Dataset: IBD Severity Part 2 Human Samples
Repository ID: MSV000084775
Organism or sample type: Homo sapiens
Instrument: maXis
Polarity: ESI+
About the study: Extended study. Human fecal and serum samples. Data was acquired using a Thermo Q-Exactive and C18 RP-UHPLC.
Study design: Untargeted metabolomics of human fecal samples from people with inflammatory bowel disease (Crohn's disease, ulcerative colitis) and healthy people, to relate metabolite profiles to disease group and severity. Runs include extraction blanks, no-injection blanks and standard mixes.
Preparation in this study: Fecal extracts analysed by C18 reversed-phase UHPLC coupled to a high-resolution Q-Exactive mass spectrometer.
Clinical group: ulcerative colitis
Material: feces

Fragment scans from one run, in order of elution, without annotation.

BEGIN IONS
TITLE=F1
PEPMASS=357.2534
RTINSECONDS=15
70.0652 31
84.0808 35
96.0814 7
113.0706 8
124.0757 38
130.0855 9
142.0860 36
152.0701 11
168.0893 16
169.0957 8
170.0806 7
173.1285 13
179.1177 14
229.1547 38
242.1506 12
270.1806 10
298.1764 7
357.2481 100
END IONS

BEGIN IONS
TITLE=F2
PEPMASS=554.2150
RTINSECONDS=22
85.0282 14
97.0281 87
103.0378 7
113.0590 6
117.0534 9
127.0387 9
127.0751 9
136.0384 9
143.0699 100
144.0736 10
145.0490 14
154.0493 32
173.0815 9
185.0816 15
203.0911 39
204.0987 5
221.0996 6
423.1484 6
END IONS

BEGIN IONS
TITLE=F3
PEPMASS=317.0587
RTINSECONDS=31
104.0490 11
120.0438 18
132.0436 12
134.0587 15
146.0232 22
146.0601 18
148.0388 100
160.0389 44
162.0542 26
164.0345 13
166.0491 46
178.0490 14
188.0334 21
190.0496 43
208.0597 14
262.0706 17
280.0816 18
298.0925 16
END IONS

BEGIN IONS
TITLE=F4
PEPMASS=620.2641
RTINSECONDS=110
269.9373 6
287.9469 4
289.9422 6
331.9531 7
351.9573 4
352.9458 4
373.9676 4
393.9707 16
395.9698 3
413.9795 9
415.9728 11
455.9898 12
475.9942 18
477.9885 33
540.0065 100
541.0054 7
558.0167 31
559.0221 6
END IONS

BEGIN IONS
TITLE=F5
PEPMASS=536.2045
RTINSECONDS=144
85.0280 6
86.0345 5
97.0280 14
127.0373 7
143.0693 13
154.0509 5
160.0404 7
166.0504 29
178.0499 24
201.1214 7
202.0514 6
208.0619 13
262.0692 10
263.0681 5
280.0809 26
281.0882 5
298.0917 100
299.0958 11
END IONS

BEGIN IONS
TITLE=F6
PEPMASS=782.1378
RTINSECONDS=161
128.0568 1
144.0802 100
145.0837 15
157.0819 1
161.1074 35
162.1141 1
622.0266 30
623.0278 3
624.0334 1
END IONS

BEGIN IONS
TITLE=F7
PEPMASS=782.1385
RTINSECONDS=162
117.0703 1
144.0803 100
145.0833 12
161.1070 28
162.1102 3
622.0267 19
623.0350 3
END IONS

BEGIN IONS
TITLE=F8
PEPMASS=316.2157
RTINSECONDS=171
108.0423 3
167.0606 3
179.0588 10
180.0636 5
195.0524 7
207.0551 7
208.0561 3
223.0496 10
224.0391 3
235.0489 35
236.0528 5
251.0461 31
260.9432 3
269.0534 6
279.0396 100
280.0443 15
297.0513 23
298.0514 4
END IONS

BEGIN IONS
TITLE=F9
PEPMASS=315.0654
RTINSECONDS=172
140.0483 3
167.0597 3
179.0600 13
195.0566 17
196.0450 3
207.0545 10
208.0568 3
223.0510 12
224.0555 3
235.0497 47
236.0528 7
251.0448 30
252.0459 5
279.0392 100
280.0435 12
281.0452 3
297.0493 22
298.0543 4
END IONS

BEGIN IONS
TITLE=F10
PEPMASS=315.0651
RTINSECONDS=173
70.0650 8
140.0498 5
150.0906 6
179.0593 7
180.1006 9
195.0571 18
196.0411 5
207.0544 10
223.0493 18
224.0341 6
235.0501 50
236.0521 10
239.1507 13
251.0446 42
252.0494 8
279.0398 100
280.0437 15
297.0499 24
END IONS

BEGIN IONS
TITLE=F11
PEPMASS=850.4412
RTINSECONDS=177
169.0950 6
230.0431 6
266.1516 12
337.2290 6
365.2149 14
462.2623 6
486.2192 100
487.2201 27
490.5628 6
642.1396 6
648.3280 6
678.2034 6
683.3452 12
779.3883 10
850.4315 90
END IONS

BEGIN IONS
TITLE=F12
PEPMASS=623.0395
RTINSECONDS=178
196.0614 9
252.0167 6
270.0304 9
331.9525 7
385.0695 30
393.9691 11
403.0792 17
413.9776 7
415.9782 11
429.0615 11
447.0718 15
455.9858 11
475.9901 9
477.9871 29
540.0064 82
541.0091 8
558.0149 30
623.0323 100
END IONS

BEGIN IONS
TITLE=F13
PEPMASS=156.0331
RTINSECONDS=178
80.0491 66
81.0332 11
94.0646 15
106.0268 10
108.0440 100
109.0275 16
109.0484 18
145.9890 14
148.9932 12
150.0548 14
END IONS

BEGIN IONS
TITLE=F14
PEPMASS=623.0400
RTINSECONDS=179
252.0189 4
270.0312 5
331.9518 6
385.0688 14
393.9698 7
403.0832 6
413.9748 7
415.9687 9
429.0637 6
447.0720 7
455.9919 8
475.9961 15
477.9884 30
540.0056 86
541.0118 10
558.0164 20
623.0344 100
END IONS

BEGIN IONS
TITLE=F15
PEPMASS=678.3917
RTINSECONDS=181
169.0971 10
217.1162 8
266.1513 7
294.1915 5
314.1719 100
315.1700 11
337.2224 11
365.2222 13
426.1871 5
461.4669 5
462.2782 7
608.3566 8
END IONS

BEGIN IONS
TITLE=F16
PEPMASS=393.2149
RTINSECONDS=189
56.0494 4
69.0713 4
120.0795 6
204.0831 7
214.0469 4
215.0669 4
216.0883 32
227.0829 4
239.1206 4
240.0881 17
246.1015 9
257.9906 5
300.1087 10
308.9394 4
393.2095 100
END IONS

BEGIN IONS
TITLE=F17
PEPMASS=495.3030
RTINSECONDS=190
84.0816 21
100.0764 28
112.1130 46
129.1381 26
155.1177 63
213.0919 18
225.0906 60
253.0844 17
271.0960 19
324.1556 22
350.1724 17
421.2121 66
422.2144 17
452.2565 41
466.2694 100
467.2708 39
478.2740 68
479.2728 32
END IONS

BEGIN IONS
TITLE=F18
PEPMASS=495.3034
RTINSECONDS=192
84.0796 5
100.0757 9
112.1126 19
129.1382 7
155.1189 21
225.0918 10
226.0938 5
253.0880 7
271.0986 5
350.1745 13
421.2126 20
452.2524 14
466.2668 23
467.2753 15
478.2722 26
479.2728 7
480.2780 4
495.2969 100
END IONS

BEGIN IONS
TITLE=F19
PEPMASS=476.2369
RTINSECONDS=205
89.0394 4
117.0737 4
145.0257 7
177.0536 25
187.9345 4
217.9536 4
221.0799 100
222.0840 12
239.0318 5
264.0818 6
267.0289 4
END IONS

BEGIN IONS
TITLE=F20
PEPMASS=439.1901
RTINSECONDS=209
72.0805 7
86.0961 3
100.0768 3
107.0485 16
112.1113 3
149.0592 7
203.0882 2
205.1343 13
206.1167 100
207.1211 4
220.1325 6
223.1434 3
276.2046 3
277.1931 13
278.1923 2
294.2149 4
359.0058 2
425.2423 4
END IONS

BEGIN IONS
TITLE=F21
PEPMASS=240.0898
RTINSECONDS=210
79.0415 27
95.0360 5
106.0652 46
107.0364 17
115.0537 5
116.0493 5
134.0590 57
135.0309 74
135.0640 4
136.0378 4
153.0430 26
162.0546 100
180.0660 9
END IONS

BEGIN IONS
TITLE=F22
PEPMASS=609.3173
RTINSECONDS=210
169.1363 1
197.1269 1
213.1257 3
214.1257 1
296.1964 2
395.2593 1
493.3150 1
609.3088 100
END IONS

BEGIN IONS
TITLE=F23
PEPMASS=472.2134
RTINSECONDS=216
68.0490 4
162.0526 4
163.0428 4
179.0686 5
182.0817 5
250.1403 6
251.1371 5
281.0916 8
299.1020 96
300.1021 12
317.1141 100
318.1173 18
319.1164 5
336.2606 4
371.0683 4
455.2516 4
470.2784 5
END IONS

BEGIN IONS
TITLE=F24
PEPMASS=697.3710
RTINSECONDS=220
421.3708 2
481.1356 1
697.3635 100
END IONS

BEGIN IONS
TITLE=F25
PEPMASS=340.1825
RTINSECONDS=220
118.0871 5
120.9861 6
124.0769 7
130.0648 22
131.0687 10
132.0799 25
144.0801 16
159.0907 100
160.0355 7
160.0966 13
170.0568 16
261.0462 6
268.0787 5
276.1142 6
277.0985 7
305.0024 5
305.0929 16
340.1795 13
END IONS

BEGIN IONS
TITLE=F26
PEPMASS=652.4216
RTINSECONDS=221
89.0598 100
133.0854 81
477.7987 32
636.3808 45
END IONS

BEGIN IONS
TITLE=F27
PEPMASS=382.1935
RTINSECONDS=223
170.0195 4
178.0489 7
195.0976 4
260.0104 5
290.1397 4
308.1493 8
343.0157 5
379.6789 12
380.1819 4
382.1882 100
END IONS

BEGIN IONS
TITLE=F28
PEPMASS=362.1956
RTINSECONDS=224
85.0656 8
87.0462 11
112.9899 10
211.8586 9
230.9198 9
245.0568 9
329.0639 10
347.0647 9
359.6857 11
362.1919 100
END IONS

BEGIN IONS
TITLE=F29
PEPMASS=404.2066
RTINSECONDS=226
70.0650 45
133.0850 44
177.1113 67
256.8365 55
358.9967 59
401.6981 100
402.1989 45
END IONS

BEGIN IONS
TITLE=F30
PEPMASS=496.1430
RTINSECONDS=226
105.0696 5
162.0549 49
164.0343 6
180.0646 100
181.0689 16
281.0555 17
299.0679 32
300.0699 8
317.0757 32
318.0782 5
326.0900 6
332.1497 5
339.9425 5
363.0947 9
375.8316 7
403.0159 6
476.1223 5
476.2405 10
END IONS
